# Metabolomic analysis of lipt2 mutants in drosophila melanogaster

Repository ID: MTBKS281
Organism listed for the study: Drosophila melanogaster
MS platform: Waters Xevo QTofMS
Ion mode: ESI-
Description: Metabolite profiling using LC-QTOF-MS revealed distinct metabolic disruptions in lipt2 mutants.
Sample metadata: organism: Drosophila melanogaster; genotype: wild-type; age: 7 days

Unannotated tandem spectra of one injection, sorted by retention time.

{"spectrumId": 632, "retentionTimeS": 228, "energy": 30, "mz": [59.0128, 70.9441, 71.0188, 78.9589, 92.9334, 94.9272, 96.9708, 100.9266, 108.9012, 110.9015, 116.9322, 116.9714, 118.9141, 120.9263, 127.0021, 134.0544, 134.8851, 135.0340, 136.0331, 138.0365, 141.0203, 142.9756, 157.0000, 157.5572, 160.8353, 162.8533, 170.8287, 171.0071, 173.0069, 176.0717, 192.9875, 193.0799, 197.0243, 217.0035, 267.0722, 421.1032], "height": [52, 5, 5, 11, 12, 16, 14, 7, 30, 7, 19, 5, 11, 5, 11, 5, 5, 100, 8, 5, 11, 9, 5, 5, 9, 9, 5, 5, 5, 5, 5, 5, 7, 16, 60, 7]}

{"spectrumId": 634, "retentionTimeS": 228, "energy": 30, "mz": [59.0160, 70.9485, 72.9405, 78.9594, 92.9274, 94.9274, 96.9682, 100.9351, 108.9004, 110.9005, 112.8919, 116.9248, 118.9284, 122.0094, 127.0000, 132.9409, 134.8920, 134.9441, 135.0351, 136.0357, 141.0144, 142.9691, 146.0641, 148.9789, 149.9749, 150.0581, 153.1084, 156.9818, 160.8461, 192.0658, 200.0979, 201.0338, 216.9980, 217.0477, 267.0752, 341.1181], "height": [85, 31, 12, 32, 46, 19, 29, 27, 46, 15, 12, 12, 12, 8, 12, 8, 15, 8, 100, 8, 35, 8, 8, 8, 8, 12, 8, 35, 21, 21, 12, 12, 12, 15, 65, 12]}

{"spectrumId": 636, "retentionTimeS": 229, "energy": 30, "mz": [59.0157, 70.9492, 78.9576, 92.9293, 94.9310, 96.9724, 108.9044, 110.9052, 113.8351, 118.9197, 118.9680, 119.3662, 127.0050, 132.9483, 134.9001, 135.0362, 136.8919, 141.0215, 142.9691, 143.9227, 144.8644, 146.8699, 156.9882, 160.8423, 162.8493, 168.8298, 173.0151, 174.8380, 174.8674, 192.0664, 201.8456, 203.8280, 216.9996, 219.8342, 267.0804, 268.0710], "height": [80, 22, 48, 39, 17, 33, 28, 33, 11, 17, 11, 11, 28, 22, 11, 100, 17, 17, 11, 17, 11, 11, 53, 33, 17, 11, 11, 11, 11, 28, 11, 11, 17, 11, 61, 17]}

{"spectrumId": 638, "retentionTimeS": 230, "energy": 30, "mz": [59.0151, 70.9439, 72.9389, 78.4144, 78.9594, 92.9311, 94.9215, 96.9695, 100.9358, 102.9603, 108.9007, 110.8978, 114.9370, 116.9338, 118.9309, 119.9664, 126.9988, 132.9485, 134.8914, 135.0246, 135.0532, 141.0226, 142.8827, 146.9659, 150.0680, 156.9864, 158.8488, 160.8326, 162.8368, 168.8502, 168.9816, 171.0074, 172.8253, 182.8454, 217.0049, 267.0771], "height": [100, 19, 15, 10, 20, 30, 20, 70, 15, 25, 45, 25, 10, 16, 25, 10, 20, 15, 20, 28, 22, 30, 10, 10, 10, 40, 10, 15, 39, 15, 10, 15, 15, 15, 26, 40]}

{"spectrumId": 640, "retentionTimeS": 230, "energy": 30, "mz": [59.0152, 70.9428, 72.9406, 78.9608, 92.9333, 94.9247, 96.9694, 99.9276, 102.9152, 102.9604, 108.9005, 110.8959, 112.9900, 114.9675, 116.9292, 116.9714, 118.7782, 118.9270, 126.9963, 132.9576, 134.5577, 134.9002, 135.0309, 138.9839, 141.0209, 142.9166, 150.0509, 156.9912, 160.8338, 160.8836, 162.8414, 173.0069, 211.0044, 217.0066, 267.0855, 558.4906], "height": [100, 24, 32, 75, 33, 14, 24, 19, 10, 10, 52, 38, 12, 10, 62, 19, 10, 29, 19, 14, 10, 14, 33, 10, 41, 14, 19, 24, 19, 14, 14, 14, 14, 61, 24, 14]}

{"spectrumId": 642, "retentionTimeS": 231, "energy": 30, "mz": [59.0151, 70.9469, 72.9523, 78.9595, 92.9260, 94.9247, 96.9713, 99.9229, 100.9419, 108.9067, 110.9024, 116.9291, 116.9610, 118.9218, 118.9718, 125.8806, 126.9977, 129.9857, 134.9017, 134.9406, 141.0162, 142.9817, 156.9808, 160.8454, 162.8756, 164.8352, 170.8477, 192.9569, 202.0887, 202.9854, 210.9958, 216.9351, 216.9961, 229.0026, 267.0782, 282.0796], "height": [100, 50, 25, 75, 61, 25, 69, 19, 25, 41, 44, 36, 19, 44, 12, 12, 19, 12, 18, 12, 44, 12, 26, 25, 19, 19, 19, 41, 19, 25, 19, 13, 57, 19, 25, 37]}

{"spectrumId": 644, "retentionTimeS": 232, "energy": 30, "mz": [59.0156, 70.9455, 72.9444, 78.9593, 89.0278, 91.3489, 92.9312, 94.9234, 96.9716, 100.9358, 108.9086, 110.8952, 116.9261, 117.9227, 126.2470, 126.9072, 127.0075, 132.9512, 134.8942, 135.0325, 138.9694, 141.0171, 146.8699, 150.0392, 152.8999, 154.8990, 156.9897, 158.9967, 162.8387, 164.8342, 171.0013, 174.8260, 199.0117, 211.0011, 217.0070, 282.0753], "height": [75, 40, 35, 100, 17, 12, 33, 17, 75, 17, 64, 47, 46, 17, 12, 12, 29, 23, 17, 12, 17, 35, 17, 29, 12, 12, 46, 12, 35, 23, 17, 23, 17, 23, 40, 17]}

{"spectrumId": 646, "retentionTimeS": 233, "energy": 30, "mz": [59.0177, 70.9455, 72.9523, 78.9595, 92.9240, 94.9239, 96.9737, 99.9268, 100.9229, 108.9043, 110.9146, 111.2926, 116.9316, 121.0295, 127.0028, 130.9549, 132.9520, 134.9552, 135.0359, 136.8880, 141.0141, 141.9295, 150.0434, 156.9839, 160.8501, 162.8533, 166.8663, 170.9942, 173.0069, 177.0750, 202.0984, 202.9803, 210.1075, 217.0077, 229.0141, 672.3874], "height": [100, 21, 17, 71, 29, 21, 50, 17, 12, 75, 8, 8, 25, 12, 29, 12, 17, 8, 17, 8, 38, 8, 33, 21, 29, 8, 8, 8, 12, 8, 8, 12, 8, 33, 20, 12]}

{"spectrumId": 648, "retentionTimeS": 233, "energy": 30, "mz": [59.0175, 70.9524, 72.9428, 78.9603, 92.9291, 94.9280, 96.9684, 99.9358, 108.9036, 109.1821, 110.8997, 116.9313, 116.9779, 118.1227, 118.9200, 119.0377, 120.9233, 127.0041, 133.0287, 134.9020, 135.0325, 141.0168, 142.9717, 150.0411, 156.9925, 158.9967, 160.8506, 162.8409, 164.8375, 168.8417, 170.8270, 192.0710, 201.0315, 210.9934, 217.0070, 260.7566], "height": [86, 29, 33, 100, 38, 14, 71, 19, 76, 10, 29, 24, 10, 10, 19, 10, 19, 10, 10, 14, 10, 27, 14, 19, 19, 14, 24, 14, 14, 14, 14, 19, 14, 33, 38, 14]}

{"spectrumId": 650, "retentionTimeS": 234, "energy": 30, "mz": [59.0143, 60.0142, 70.9334, 70.9550, 72.9441, 78.9608, 80.9238, 92.9308, 94.9250, 96.9704, 97.9255, 100.9157, 108.9049, 110.8989, 112.8966, 116.9267, 116.9779, 118.9275, 134.8557, 141.0183, 150.0407, 152.8898, 154.9023, 156.9944, 158.9967, 160.8416, 162.8410, 168.8417, 172.8360, 173.0131, 178.8684, 181.0730, 194.9524, 211.0110, 217.0020, 229.0160], "height": [100, 15, 15, 23, 15, 92, 15, 39, 15, 77, 15, 15, 77, 91, 24, 31, 15, 38, 15, 92, 62, 31, 15, 46, 15, 31, 15, 23, 23, 23, 23, 23, 23, 23, 54, 46]}

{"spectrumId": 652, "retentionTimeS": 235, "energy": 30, "mz": [59.0164, 60.0272, 70.9514, 71.0218, 72.9389, 78.9610, 92.9327, 94.9250, 96.9676, 100.9358, 108.9096, 110.9016, 112.9933, 116.9290, 118.9154, 134.8962, 135.0366, 141.0228, 142.9785, 143.8770, 143.9838, 147.8937, 150.0554, 152.9041, 159.0168, 160.8361, 162.8409, 162.9342, 170.8287, 174.8589, 200.0984, 211.0034, 216.9984, 229.0190, 267.0801, 332.6754], "height": [54, 17, 28, 17, 17, 100, 39, 44, 50, 17, 56, 50, 22, 28, 22, 22, 11, 33, 22, 11, 11, 11, 22, 11, 11, 47, 17, 11, 11, 17, 22, 28, 56, 22, 17, 17]}

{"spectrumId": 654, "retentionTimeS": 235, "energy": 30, "mz": [59.0158, 70.9466, 72.9498, 74.9372, 78.9609, 92.9314, 94.9259, 96.9700, 99.9267, 100.9295, 108.8976, 110.9016, 111.0787, 112.9777, 115.0089, 116.9334, 116.9744, 118.9375, 123.8264, 125.0177, 127.0085, 136.8917, 137.9202, 141.0144, 150.0409, 156.9840, 162.8409, 164.8458, 168.8484, 192.9570, 203.8161, 210.9958, 217.0042, 228.9997, 258.7609, 282.0587], "height": [76, 46, 23, 15, 99, 30, 23, 100, 30, 23, 61, 46, 15, 15, 15, 61, 23, 30, 15, 15, 30, 15, 15, 76, 15, 53, 30, 15, 23, 30, 23, 23, 61, 30, 23, 23]}

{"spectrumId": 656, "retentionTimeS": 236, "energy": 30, "mz": [55.6590, 59.0159, 70.9441, 72.9411, 78.9585, 79.6062, 86.0616, 92.9291, 94.9294, 96.9682, 99.9292, 100.9377, 108.8995, 110.8995, 112.9855, 118.9190, 125.8806, 132.9497, 134.8989, 134.9461, 135.0269, 141.0203, 150.0332, 156.9893, 160.8402, 162.8400, 168.8584, 168.8995, 172.8383, 174.8257, 175.0099, 182.8539, 211.0018, 217.0072, 258.7866, 332.6904], "height": [8, 88, 23, 20, 100, 8, 8, 24, 24, 47, 24, 8, 36, 47, 16, 26, 8, 24, 12, 12, 12, 20, 16, 44, 20, 20, 8, 16, 12, 16, 12, 12, 24, 23, 12, 12]}

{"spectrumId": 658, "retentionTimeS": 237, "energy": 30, "mz": [59.0134, 70.9465, 74.9454, 78.9573, 89.0188, 92.9305, 94.9219, 96.9706, 100.9300, 101.0172, 108.9022, 110.9002, 116.9222, 116.9714, 118.9217, 125.0467, 132.9628, 134.8923, 135.0405, 141.0162, 141.9176, 142.9281, 144.8768, 146.8662, 150.0390, 156.0705, 156.9831, 160.8407, 162.8383, 167.0546, 174.0985, 200.1068, 216.9975, 217.0596, 229.0095, 282.0830], "height": [98, 33, 27, 67, 13, 53, 33, 53, 20, 20, 100, 32, 33, 13, 40, 13, 20, 20, 13, 33, 13, 13, 20, 13, 40, 20, 67, 13, 27, 13, 47, 20, 60, 27, 20, 20]}

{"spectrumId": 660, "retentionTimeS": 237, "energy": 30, "mz": [59.0164, 70.9481, 72.9445, 78.9569, 92.9347, 94.9216, 96.9762, 99.9256, 108.8983, 110.8982, 111.0791, 116.9339, 116.9714, 118.9147, 128.9148, 130.9812, 132.9482, 133.0104, 134.8973, 139.0134, 141.0154, 142.9774, 146.8857, 147.0565, 150.0483, 156.0723, 156.9835, 162.8363, 164.8416, 168.8499, 170.8247, 171.0032, 172.8234, 174.0924, 216.9987, 282.0750], "height": [57, 21, 21, 79, 19, 21, 43, 21, 76, 50, 36, 64, 14, 47, 14, 14, 14, 14, 50, 14, 21, 21, 14, 21, 68, 93, 55, 36, 14, 14, 21, 14, 14, 100, 64, 29]}

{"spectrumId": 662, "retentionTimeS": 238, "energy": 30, "mz": [59.0147, 72.9459, 75.0112, 78.9626, 92.9323, 94.9296, 96.4036, 96.9710, 99.9148, 100.9332, 108.9022, 110.8967, 111.0855, 116.9245, 118.9850, 132.9388, 134.8998, 136.9068, 141.0163, 142.0005, 147.0390, 150.0485, 156.0755, 156.9911, 158.0029, 158.4218, 158.9786, 160.8348, 162.8370, 164.0771, 171.0075, 174.1004, 192.9691, 202.9927, 210.9955, 217.0097], "height": [100, 10, 10, 24, 31, 21, 7, 7, 7, 10, 34, 24, 62, 17, 10, 21, 21, 7, 28, 7, 7, 10, 38, 13, 7, 7, 10, 24, 7, 14, 7, 89, 7, 14, 14, 21]}

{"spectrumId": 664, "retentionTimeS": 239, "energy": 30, "mz": [59.0160, 59.0480, 70.9432, 72.9379, 75.0107, 78.9621, 89.0227, 92.9324, 94.9274, 96.9618, 100.9314, 108.8994, 110.0677, 110.8994, 111.0823, 112.8960, 112.9895, 116.9303, 118.9200, 126.9921, 132.9482, 134.8851, 137.8915, 141.0203, 147.0464, 150.0411, 156.0733, 156.9931, 160.8367, 162.8246, 164.0676, 166.0116, 170.8386, 174.1013, 217.0028, 416.0416], "height": [30, 5, 8, 11, 24, 19, 8, 11, 14, 22, 8, 41, 8, 16, 59, 13, 11, 21, 11, 5, 11, 8, 8, 8, 11, 11, 100, 14, 11, 8, 22, 8, 14, 99, 22, 8]}

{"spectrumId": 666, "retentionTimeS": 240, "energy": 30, "mz": [59.0146, 61.9766, 70.9508, 75.0112, 78.9564, 92.9275, 94.9296, 96.9194, 96.9653, 102.9546, 108.8987, 110.8949, 111.0828, 116.9313, 118.9283, 134.8942, 135.0324, 138.9803, 141.0136, 147.0417, 150.0500, 156.0757, 156.9877, 160.8383, 164.0705, 168.8453, 170.8339, 171.0049, 173.0893, 174.1001, 186.8426, 216.9997, 217.0547, 248.0309, 256.1021, 256.7574], "height": [30, 6, 10, 20, 8, 12, 24, 6, 8, 10, 32, 8, 46, 8, 10, 12, 6, 6, 6, 14, 8, 82, 9, 5, 24, 12, 8, 6, 10, 100, 6, 14, 8, 6, 8, 6]}

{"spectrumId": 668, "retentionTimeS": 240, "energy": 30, "mz": [59.0152, 70.9442, 72.9388, 75.0126, 78.9602, 89.0267, 92.9309, 96.9733, 104.9511, 108.9048, 110.8980, 111.0837, 112.9003, 112.9847, 116.9330, 116.9679, 132.9341, 132.9921, 134.9514, 136.8954, 141.0121, 147.0462, 150.0391, 155.0697, 156.0765, 156.9806, 162.9055, 164.0773, 173.0155, 173.0967, 174.1010, 181.0690, 217.0050, 217.0429, 222.0417, 232.0530], "height": [38, 5, 6, 19, 14, 5, 11, 11, 5, 18, 5, 31, 3, 3, 8, 3, 3, 5, 3, 3, 9, 18, 10, 5, 83, 6, 5, 18, 5, 10, 100, 5, 10, 10, 6, 10]}

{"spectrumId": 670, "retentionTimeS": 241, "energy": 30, "mz": [59.0119, 72.9457, 75.0160, 78.9630, 80.9805, 89.0313, 92.9288, 94.9236, 96.9704, 98.0793, 99.9229, 102.9559, 103.0563, 108.9044, 110.0830, 110.9024, 111.0801, 111.9617, 112.9969, 116.9270, 118.9191, 132.9418, 134.8891, 136.8885, 141.0186, 147.0368, 150.0369, 156.0753, 156.9888, 160.8460, 162.8436, 164.0705, 170.8310, 173.0194, 174.0986, 232.0689], "height": [32, 12, 34, 8, 6, 10, 10, 16, 10, 6, 6, 6, 8, 20, 10, 18, 62, 6, 6, 12, 8, 8, 6, 6, 6, 6, 10, 100, 9, 6, 8, 16, 8, 8, 96, 8]}

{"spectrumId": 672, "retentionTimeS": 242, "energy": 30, "mz": [59.0153, 72.9465, 73.4601, 75.0135, 78.9625, 92.9301, 94.9259, 96.9705, 99.4053, 99.9278, 100.9374, 103.0502, 108.8994, 110.8980, 111.0830, 116.9289, 116.9727, 131.0430, 132.9462, 134.9002, 141.0203, 147.0524, 150.0416, 151.0480, 155.0799, 156.0732, 157.0128, 160.8489, 164.0732, 172.8253, 173.0943, 174.0990, 199.0374, 248.0178, 308.0428, 332.0980], "height": [42, 9, 4, 33, 9, 19, 16, 9, 4, 13, 11, 9, 13, 7, 47, 22, 13, 4, 7, 7, 7, 12, 11, 7, 4, 89, 4, 9, 11, 7, 11, 100, 13, 7, 7, 9]}

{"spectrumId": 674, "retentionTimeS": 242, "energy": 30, "mz": [59.0133, 70.9514, 72.0027, 72.9500, 74.9368, 75.0153, 78.9607, 80.9758, 92.9268, 94.9196, 99.0119, 99.9383, 100.9328, 108.9023, 111.0813, 116.9263, 118.9221, 132.9408, 133.0214, 134.8948, 141.0160, 142.9720, 150.0391, 152.8908, 156.0699, 156.9805, 162.8410, 164.0647, 170.8561, 173.0106, 173.0998, 174.1002, 199.0378, 217.0059, 232.0518, 282.0712], "height": [44, 11, 8, 12, 8, 26, 13, 13, 13, 13, 8, 8, 11, 22, 55, 22, 11, 11, 8, 23, 11, 8, 8, 8, 91, 11, 8, 26, 11, 8, 11, 100, 11, 16, 14, 13]}

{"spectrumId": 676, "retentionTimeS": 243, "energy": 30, "mz": [59.0165, 70.9520, 75.0126, 78.9589, 92.9248, 94.9247, 103.0575, 108.9030, 110.8976, 111.0841, 113.4564, 116.9168, 116.9620, 118.9253, 126.9858, 130.9450, 132.9446, 133.0241, 134.8872, 135.0283, 141.0125, 147.0258, 147.0554, 150.0427, 156.0750, 158.9944, 162.8455, 164.0759, 168.9984, 170.8550, 174.0999, 174.8392, 192.9653, 199.0227, 217.0086, 232.0629], "height": [60, 11, 27, 8, 30, 11, 11, 16, 11, 60, 5, 8, 8, 13, 5, 5, 5, 11, 8, 5, 27, 7, 9, 16, 97, 8, 14, 16, 8, 8, 100, 14, 8, 8, 14, 8]}

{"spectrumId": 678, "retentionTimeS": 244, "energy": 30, "mz": [59.0151, 60.0187, 75.0147, 78.9546, 92.9297, 94.9361, 95.0348, 96.9760, 98.0835, 100.9188, 102.9672, 108.9029, 109.0068, 110.9019, 111.0810, 112.8984, 116.9298, 117.9312, 118.9087, 118.9372, 134.8975, 136.8861, 141.0111, 147.0525, 156.0750, 156.9903, 162.8361, 164.0751, 168.8442, 173.1037, 174.0975, 174.8233, 199.0312, 200.0944, 217.0008, 282.0891], "height": [57, 9, 14, 14, 17, 14, 9, 9, 9, 6, 11, 29, 6, 22, 60, 9, 23, 9, 14, 9, 14, 11, 23, 9, 80, 11, 11, 20, 9, 11, 100, 9, 7, 9, 11, 9]}

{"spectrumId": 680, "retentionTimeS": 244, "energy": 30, "mz": [59.0171, 70.9477, 75.0117, 78.9616, 86.0578, 92.9310, 94.9280, 99.9244, 100.9336, 102.9604, 108.9004, 110.9015, 111.0840, 112.9014, 113.0283, 116.9263, 118.9303, 126.9959, 134.8951, 136.8903, 141.0156, 142.9873, 147.0434, 156.0726, 156.9775, 160.8487, 162.8431, 164.0702, 164.8413, 166.0156, 173.1016, 174.1031, 192.9570, 217.0067, 256.1081, 316.7161], "height": [100, 21, 29, 21, 12, 62, 12, 17, 29, 12, 62, 25, 34, 17, 17, 21, 12, 12, 33, 12, 21, 12, 33, 100, 17, 17, 17, 21, 12, 12, 17, 71, 17, 33, 17, 17]}

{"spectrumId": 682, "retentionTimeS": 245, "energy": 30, "mz": [59.0095, 59.0243, 60.7751, 70.9477, 75.0085, 78.9597, 92.9269, 96.9774, 100.9374, 108.9038, 110.9036, 111.0819, 116.9265, 118.9342, 132.9483, 134.8892, 136.8805, 141.0204, 141.9974, 142.9798, 144.8561, 145.0508, 147.0462, 156.0746, 156.9940, 160.8407, 162.8374, 164.0781, 164.8171, 166.8539, 168.8523, 170.8374, 174.1003, 174.8260, 184.8338, 232.0419], "height": [46, 32, 9, 23, 36, 19, 42, 14, 14, 61, 47, 56, 47, 15, 9, 33, 14, 33, 9, 14, 9, 9, 14, 51, 36, 14, 19, 27, 9, 9, 14, 19, 100, 14, 14, 9]}

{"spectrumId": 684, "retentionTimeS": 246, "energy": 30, "mz": [59.0180, 70.9481, 72.9455, 74.9441, 75.0184, 78.9640, 92.9296, 96.9670, 99.9277, 100.9407, 102.9636, 108.9044, 110.8996, 111.0803, 111.7880, 112.7151, 112.8932, 116.9399, 116.9763, 127.0036, 132.9520, 134.9477, 136.8725, 141.0190, 147.0491, 156.0786, 156.9865, 160.8484, 162.8481, 164.0788, 168.8420, 173.0967, 174.0994, 217.0028, 248.0586, 258.7563], "height": [100, 14, 37, 14, 18, 23, 28, 23, 14, 14, 14, 69, 14, 28, 9, 9, 9, 18, 14, 9, 9, 14, 9, 28, 18, 83, 42, 14, 23, 14, 18, 14, 88, 23, 14, 18]}

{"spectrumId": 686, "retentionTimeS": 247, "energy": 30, "mz": [59.0144, 70.9492, 72.9459, 78.9641, 92.9269, 94.9234, 96.9648, 99.9204, 108.9073, 110.8982, 112.9002, 116.9263, 116.9695, 118.9166, 127.0027, 131.0290, 132.9448, 134.8975, 134.9476, 136.0294, 141.0133, 142.9774, 156.0736, 156.9905, 158.9927, 162.8400, 170.8275, 174.1028, 175.0060, 201.8353, 202.1116, 202.9844, 217.0048, 258.7515, 293.0554, 337.0756], "height": [100, 27, 20, 20, 53, 20, 20, 32, 73, 65, 27, 70, 67, 20, 27, 13, 20, 33, 13, 13, 47, 13, 33, 80, 20, 37, 37, 80, 20, 27, 20, 20, 40, 20, 20, 20]}

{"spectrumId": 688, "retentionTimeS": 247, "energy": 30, "mz": [59.0163, 70.9507, 72.9480, 75.0105, 78.9555, 92.9294, 94.9255, 99.0061, 102.9568, 108.9024, 110.8987, 111.0754, 112.7351, 112.8833, 116.9290, 116.9715, 118.9336, 118.9737, 127.8698, 128.9604, 131.9559, 132.9412, 140.1525, 141.0186, 146.8733, 156.0787, 156.9828, 160.8524, 162.8363, 170.8462, 174.0108, 174.0924, 217.0027, 219.8481, 260.7585, 672.4627], "height": [100, 53, 18, 24, 35, 53, 29, 18, 18, 71, 76, 12, 12, 12, 24, 21, 18, 18, 12, 18, 12, 29, 12, 45, 12, 35, 59, 18, 29, 24, 18, 24, 47, 47, 18, 18]}

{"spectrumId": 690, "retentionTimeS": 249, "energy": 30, "mz": [59.0140, 70.9452, 72.9392, 74.9396, 76.9149, 78.9622, 92.9296, 94.9300, 96.9708, 108.9032, 110.9007, 111.0819, 112.9000, 112.9809, 116.9335, 116.9815, 118.9102, 118.9579, 126.9958, 129.9714, 134.8962, 135.0323, 141.0159, 156.0783, 156.9876, 158.9842, 160.8427, 162.8473, 168.0022, 168.8375, 174.1114, 178.8642, 202.0912, 217.0093, 277.0587, 337.0833], "height": [100, 47, 32, 11, 11, 37, 53, 16, 11, 37, 37, 11, 11, 11, 58, 11, 16, 16, 11, 11, 32, 11, 21, 16, 53, 16, 42, 16, 11, 11, 16, 16, 16, 37, 16, 46]}

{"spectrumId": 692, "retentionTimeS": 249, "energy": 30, "mz": [59.0161, 70.9485, 71.0170, 72.9434, 74.9451, 92.9244, 94.9264, 96.9771, 100.9434, 102.9507, 108.9033, 110.8949, 114.9743, 116.9277, 116.9644, 118.9366, 125.8662, 127.0084, 132.9435, 141.0110, 148.8587, 156.0704, 156.9862, 160.8324, 162.8351, 164.0731, 164.8593, 166.8493, 168.8471, 170.8350, 170.9182, 172.8170, 173.0150, 217.0095, 318.7250, 337.0733], "height": [100, 38, 25, 56, 25, 36, 25, 31, 25, 25, 100, 25, 12, 56, 12, 20, 12, 25, 44, 25, 12, 19, 50, 12, 31, 12, 19, 12, 19, 19, 19, 19, 12, 62, 19, 81]}

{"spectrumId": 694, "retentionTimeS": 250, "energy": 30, "mz": [59.0175, 60.0556, 70.9489, 72.9473, 78.9602, 92.9339, 94.9280, 96.9651, 99.9326, 100.9315, 108.9103, 110.8955, 114.9467, 116.9264, 116.9690, 126.9964, 128.0410, 130.9527, 134.8988, 135.0282, 141.0218, 142.9731, 150.8767, 156.8968, 157.0001, 158.9926, 160.8385, 162.8379, 170.8538, 172.8335, 180.8319, 184.8394, 202.0959, 217.0097, 320.7458, 337.0808], "height": [100, 7, 19, 15, 11, 22, 22, 22, 15, 19, 41, 30, 7, 19, 9, 11, 30, 7, 15, 7, 33, 7, 11, 7, 11, 7, 14, 19, 11, 11, 7, 11, 11, 22, 11, 33]}

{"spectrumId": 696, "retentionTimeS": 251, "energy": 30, "mz": [59.0136, 60.1294, 70.9501, 72.9458, 75.4260, 78.9572, 80.9466, 83.0191, 92.9259, 96.9671, 100.9376, 108.6463, 108.9066, 110.9000, 116.9326, 116.9777, 118.9648, 128.0374, 128.8897, 132.9555, 134.0432, 134.9000, 135.0324, 135.1503, 141.0168, 156.9867, 158.9807, 160.8329, 162.8406, 170.8141, 185.9840, 202.0999, 202.9824, 216.9903, 221.8456, 337.0692], "height": [100, 8, 29, 12, 8, 17, 8, 8, 25, 14, 21, 8, 43, 32, 38, 8, 8, 58, 8, 12, 8, 8, 8, 8, 33, 21, 8, 12, 26, 12, 8, 12, 8, 12, 8, 21]}

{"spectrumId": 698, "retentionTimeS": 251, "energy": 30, "mz": [59.0154, 70.9507, 71.3719, 72.9431, 78.9611, 92.9294, 94.9316, 96.9648, 99.9296, 108.9101, 110.9038, 111.0751, 116.9288, 116.9777, 118.9301, 118.9749, 125.8846, 127.0054, 128.0321, 134.8927, 134.9552, 135.0654, 136.9540, 139.7849, 141.0218, 141.6994, 144.8721, 156.9933, 160.8548, 162.8344, 164.8351, 179.8752, 184.8331, 217.0018, 258.7658, 337.0642], "height": [75, 25, 10, 25, 20, 70, 20, 10, 25, 80, 55, 10, 45, 20, 15, 10, 10, 15, 100, 15, 15, 10, 10, 10, 50, 10, 15, 20, 15, 15, 15, 12, 15, 45, 20, 15]}

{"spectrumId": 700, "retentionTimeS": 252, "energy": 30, "mz": [59.0163, 70.9482, 72.9414, 78.9600, 92.9284, 94.9256, 96.9243, 99.9386, 108.9037, 110.9026, 112.8965, 116.9238, 118.9261, 126.9927, 127.0892, 128.0365, 130.9672, 132.9121, 134.8961, 136.8931, 140.0171, 141.0201, 142.9731, 144.8749, 146.8661, 156.9859, 160.8406, 162.8459, 166.8661, 170.8374, 171.0730, 172.8379, 173.0227, 194.9514, 217.0051, 242.8025], "height": [66, 21, 10, 14, 38, 31, 14, 10, 56, 14, 10, 24, 10, 7, 10, 100, 7, 7, 14, 10, 7, 31, 7, 10, 7, 52, 21, 17, 7, 10, 7, 13, 14, 10, 21, 10]}

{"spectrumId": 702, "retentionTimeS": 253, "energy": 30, "mz": [59.0151, 71.0116, 72.9392, 78.9640, 82.6788, 85.2491, 89.0367, 92.9230, 94.9324, 96.9741, 99.0104, 100.9406, 108.9064, 109.7761, 110.8983, 116.9319, 116.9713, 118.9322, 118.9672, 127.1000, 128.0361, 132.9408, 134.9462, 141.0056, 142.9773, 146.8625, 156.9940, 162.8509, 164.8373, 168.8293, 171.0729, 175.0056, 202.9863, 203.8300, 217.0031, 390.6754], "height": [96, 16, 43, 16, 11, 11, 11, 16, 21, 11, 11, 21, 75, 11, 63, 27, 11, 21, 12, 11, 100, 11, 20, 16, 16, 16, 41, 21, 16, 16, 21, 16, 17, 16, 48, 16]}

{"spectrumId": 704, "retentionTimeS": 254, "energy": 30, "mz": [59.0141, 70.9543, 72.9531, 78.9572, 92.9232, 93.8498, 94.9242, 96.9628, 99.9280, 100.9344, 108.9025, 110.9000, 115.4538, 116.9219, 116.9796, 118.9301, 121.2262, 126.9945, 128.0375, 132.9338, 134.9108, 135.8950, 136.9435, 141.0168, 156.9884, 160.8466, 162.8384, 168.8432, 173.0075, 174.9998, 182.8540, 192.9706, 200.0940, 202.9911, 217.0080, 287.0097], "height": [100, 53, 26, 16, 37, 11, 45, 16, 21, 32, 58, 47, 11, 42, 16, 16, 11, 16, 89, 16, 11, 11, 11, 32, 21, 42, 26, 32, 21, 21, 16, 21, 21, 21, 40, 16]}

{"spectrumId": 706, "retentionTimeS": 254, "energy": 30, "mz": [59.0148, 70.9489, 72.9468, 78.9528, 92.9250, 94.9281, 96.0305, 96.9671, 100.9344, 106.2048, 108.9084, 110.9015, 116.9232, 116.9742, 118.9212, 128.0420, 132.9445, 134.8815, 141.0122, 142.9656, 146.8692, 156.9795, 160.8485, 160.9166, 162.8391, 170.5968, 170.8538, 171.0773, 173.0110, 182.8552, 192.9580, 200.0526, 204.0950, 204.8332, 209.7072, 216.9961], "height": [100, 53, 11, 16, 26, 32, 11, 18, 11, 11, 26, 32, 11, 11, 16, 37, 11, 16, 45, 11, 11, 21, 11, 11, 25, 11, 16, 11, 16, 36, 16, 11, 11, 11, 11, 32]}

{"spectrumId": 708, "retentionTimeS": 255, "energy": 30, "mz": [59.0131, 60.0115, 70.9520, 72.9466, 74.9359, 78.9561, 92.9306, 94.9225, 99.9267, 100.9293, 102.9708, 108.8929, 108.9179, 110.9030, 116.9280, 116.9766, 118.9280, 127.0141, 128.0380, 129.2428, 130.9567, 132.9456, 134.9550, 135.0300, 136.8706, 140.1000, 141.0172, 146.5933, 156.9948, 160.8452, 170.8268, 173.0167, 182.8450, 200.1038, 202.9842, 217.0020], "height": [100, 30, 60, 70, 30, 30, 100, 96, 40, 40, 30, 57, 80, 90, 30, 30, 60, 20, 40, 20, 20, 50, 20, 30, 30, 20, 45, 20, 57, 80, 30, 50, 60, 30, 30, 100]}

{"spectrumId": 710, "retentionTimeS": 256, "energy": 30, "mz": [59.0171, 70.9470, 72.9423, 78.9656, 84.0447, 92.9315, 94.9281, 99.9276, 100.9247, 108.9018, 110.8999, 114.9766, 116.9259, 116.9743, 118.9094, 126.9999, 134.8982, 134.9417, 135.0205, 136.8619, 141.0197, 145.0583, 150.9118, 154.9100, 156.9912, 158.9987, 160.8469, 162.8431, 164.8373, 166.0114, 168.9182, 170.8327, 174.0964, 182.8345, 202.4135, 217.0075], "height": [100, 19, 31, 14, 10, 48, 29, 14, 14, 86, 62, 14, 23, 14, 10, 10, 15, 14, 10, 10, 23, 10, 10, 10, 24, 18, 29, 24, 14, 10, 14, 14, 10, 14, 10, 28]}
